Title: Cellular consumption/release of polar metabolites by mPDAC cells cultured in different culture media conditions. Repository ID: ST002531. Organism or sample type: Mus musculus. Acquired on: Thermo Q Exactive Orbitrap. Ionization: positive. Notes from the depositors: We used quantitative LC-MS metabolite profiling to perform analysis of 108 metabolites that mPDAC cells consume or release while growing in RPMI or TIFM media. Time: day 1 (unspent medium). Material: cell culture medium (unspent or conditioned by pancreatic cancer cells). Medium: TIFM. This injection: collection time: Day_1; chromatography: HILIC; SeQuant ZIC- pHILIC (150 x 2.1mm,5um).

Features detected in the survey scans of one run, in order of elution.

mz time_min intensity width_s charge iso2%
129.069 3.55 8.1e5 6 - -
79.042 3.55 7.9e5 6 - -
159.497 3.55 6.0e5 8 - -
120.102 3.55 5.5e5 65 - -
132.077 3.55 5.1e5 8 - -
119.061 3.55 4.8e5 7 - -
246.157 3.55 3.8e5 8 - -
119.090 3.55 3.8e5 11 - -
99.056 3.55 3.6e5 156 - -
180.160 3.55 3.4e5 41 - -
129.097 3.55 3.2e5 6 - -
129.086 3.55 3.0e5 6 - -
129.060 3.55 2.7e5 8 - -
245.195 3.55 2.6e5 7 - -
159.555 3.55 2.6e5 7 - -
174.117 3.55 2.6e5 8 - -
133.073 3.55 2.6e5 7 - -
586.858 3.55 2.5e5 8 - -
92.482 3.55 2.3e5 7 - -
753.776 3.55 2.2e5 10 - -
184.731 3.55 2.2e5 6 - -
469.810 3.55 2.1e5 8 - -
129.038 3.55 2.0e5 7 - -
231.124 3.55 2.0e5 12 - -
109.809 3.55 2.0e5 8 - -
688.078 3.55 2.0e5 6 - -
314.181 3.55 1.9e5 7 - -
523.455 3.55 1.8e5 10 - -
119.329 3.55 1.7e5 7 - -
90.092 3.55 1.7e5 24 - -
98.002 3.55 1.7e5 7 - -
192.272 3.55 1.7e5 7 - -
212.129 3.55 1.6e5 10 - -
89.217 3.55 1.6e5 6 - -
162.562 3.55 1.6e5 13 - -
114.066 3.55 1.6e5 11 - -
138.066 3.55 1.5e5 10 - -
90.042 3.55 1.5e5 5 - -
205.905 3.55 1.4e5 8 - -
221.038 3.55 1.4e5 11 - -
468.390 3.55 1.3e5 17 - -
186.088 3.55 1.3e5 115 - -
246.170 3.55 1.2e5 14 - -
161.093 3.57 7.2e5 16 - -
129.080 3.57 7.1e5 8 - -
170.093 3.57 5.8e5 10 - -
176.113 3.57 2.9e5 8 - -
187.145 3.57 2.6e5 8 - -
167.093 3.57 2.5e5 8 - -
129.067 3.57 2.4e5 11 - -
92.089 3.57 2.2e5 8 - -
350.418 3.57 2.0e5 11 - -
208.128 3.57 1.4e5 23 - -
106.000 3.57 1.2e5 8 - -
176.483 3.57 1.1e5 10 - -
195.067 3.59 1.8e5 7 - -
190.050 3.61 9.1e5 10 - -
144.066 3.61 1.7e5 12 - -
340.349 3.61 1.0e5 6 - -
233.915 3.63 3.9e5 11 - -
209.122 3.63 1.1e5 8 - -
148.118 3.63 9.2e4 86 - -
157.170 3.63 8.8e4 52 - -
235.914 3.65 3.5e5 12 - -
103.956 3.65 2.9e5 10 - -
452.396 3.65 8.6e4 8 - -
213.160 3.65 7.5e4 7 - -
225.124 3.65 5.9e4 22 - -
105.954 3.67 1.1e5 14 - -
237.912 3.67 8.5e4 7 - -
240.171 3.67 8.4e4 6 - -
149.083 3.67 8.1e4 8 - -
130.967 3.67 8.0e4 10 - -
390.322 3.67 5.9e4 76 - -
376.343 3.67 5.4e4 13 - -
830.748 3.67 5.3e4 11 - -
247.108 3.69 1.8e5 11 - -
134.081 3.69 1.7e5 12 - -
232.155 3.69 9.0e4 11 - -
131.163 3.69 7.9e4 91 - -
181.140 3.69 6.0e4 23 - -
722.505 3.69 5.8e4 10 - -
183.113 3.69 5.2e4 22 - -
779.644 3.69 5.1e4 11 - -
294.207 3.69 4.8e4 15 - -
237.124 3.69 4.7e4 21 - -
281.150 3.71 8.9e5 13 1 -
157.098 3.71 2.4e5 22 - -
210.135 3.71 5.7e4 15 - -
260.129 3.71 5.2e4 19 - -
256.176 3.71 4.7e4 24 - -
348.312 3.71 4.3e4 27 - -
173.093 3.73 3.9e4 18 - -
188.129 3.75 2.3e5 12 - -
205.065 3.75 8.5e4 12 - -
188.092 3.75 4.2e4 22 - -
140.082 3.75 3.9e4 7 - -
146.102 3.77 2.0e5 11 - -
170.118 3.77 1.6e5 15 - -
210.082 3.77 4.7e4 7 - -
253.129 3.79 7.6e4 16 - -
142.123 3.79 6.5e4 17 - -
155.091 3.79 4.4e4 8 - -
270.155 3.81 1.3e5 13 - -
342.172 3.81 6.0e4 11 - -
159.496 3.81 5.0e4 17 - -
156.098 3.81 3.9e4 8 - -
151.053 3.83 1.1e5 10 - -
131.017 3.83 6.0e4 10 - -
444.896 3.83 4.3e4 74 - -
147.095 3.83 3.7e4 15 - -
147.077 3.85 8.1e4 23 - -
224.134 3.85 5.0e4 15 - -
282.192 3.87 1.7e5 24 1 -
207.107 3.87 1.4e5 17 - -
252.110 3.87 1.3e5 15 - -
212.085 3.87 4.0e4 34 - -
212.170 3.87 3.9e4 13 - -
187.112 3.89 8.9e4 12 - -
190.072 3.89 5.5e4 13 - -
176.038 3.91 1.1e5 15 - -
159.086 3.91 7.2e4 12 - -
140.048 3.91 3.7e4 10 - -
133.107 3.93 9.5e4 13 - -
132.066 3.93 4.5e4 26 - -
159.493 3.93 4.2e4 13 - -
200.238 3.95 6.9e4 35 - -
128.073 3.95 5.1e4 12 - -
185.072 3.95 4.2e4 23 - -
380.088 3.97 6.2e4 15 - -
226.076 3.97 4.3e4 12 - -
174.128 3.97 3.9e4 16 - -
180.124 4.00 1.2e5 18 - -
244.168 4.00 1.1e5 12 - -
325.228 4.00 4.7e4 39 - -
104.067 4.02 5.6e4 30 - -
120.056 4.02 5.3e4 80 - -
167.101 4.02 4.6e4 50 - -
245.068 4.04 1.1e5 13 - -
147.086 4.04 6.9e4 15 - -
164.102 4.06 3.8e4 23 - -
160.097 4.08 2.7e5 18 - -
247.075 4.08 1.1e5 15 - -
194.103 4.08 7.5e4 17 - -
221.142 4.08 6.3e4 33 - -
224.092 4.08 3.7e4 29 - -
152.071 4.10 3.2e5 15 1 -
290.117 4.12 2.4e5 16 - -
134.060 4.12 7.1e4 12 - -
233.093 4.12 4.2e4 16 - -
119.072 4.14 1.2e5 26 - -
423.992 4.14 4.0e4 7 - -
180.116 4.16 3.7e4 12 - -
128.082 4.18 8.5e4 16 - -
163.090 4.18 7.1e4 23 - -
108.068 4.18 6.7e4 88 - -
169.098 4.18 4.4e4 21 - -
840.696 4.18 3.9e4 44 - -
121.040 4.20 2.1e5 11 - -
192.135 4.20 9.4e4 13 - -
205.091 4.20 8.2e4 16 - -
195.077 4.20 5.3e4 15 - -
258.147 4.20 4.7e4 21 - -
165.105 4.24 1.6e5 13 - -
74.097 4.26 9.3e5 62 - -
173.118 4.26 4.5e4 36 - -
176.093 4.28 9.1e4 23 - -
298.129 4.28 5.4e4 11 - -
245.125 4.30 1.1e5 16 - -
216.160 4.30 7.8e4 33 - -
124.040 4.30 5.9e4 16 - -
147.081 4.30 5.8e4 81 - -
129.139 4.30 4.8e4 45 - -
191.104 4.30 4.8e4 13 - -
250.178 4.30 4.7e4 76 - -
335.159 4.30 4.5e4 50 - -
240.192 4.32 8.5e4 27 - -
405.200 4.32 7.0e4 50 - -
353.267 4.32 6.0e4 19 - -
217.098 4.32 4.7e4 19 - -
154.087 4.32 3.7e4 45 - -
261.122 4.34 6.1e5 78 1 -
136.043 4.34 1.0e5 58 - -
195.116 4.34 5.7e4 10 - -
227.132 4.34 3.8e4 8 - -
156.999 4.36 1.0e5 11 - -
275.104 4.36 7.8e4 8 - -
247.124 4.36 7.0e4 15 - -
212.106 4.36 6.5e4 8 - -
195.088 4.36 6.4e4 24 - -
413.267 4.36 4.2e4 74 - -
226.149 4.36 4.1e4 17 - -
213.094 4.36 4.1e4 38 - -
276.145 4.36 3.9e4 76 - -
209.103 4.38 2.7e5 15 - -
113.035 4.38 1.8e5 12 - -
302.148 4.38 1.2e5 63 1 -
77.070 4.38 9.8e4 15 - -
216.067 4.38 7.1e4 15 - -
212.085 4.38 6.5e4 28 - -
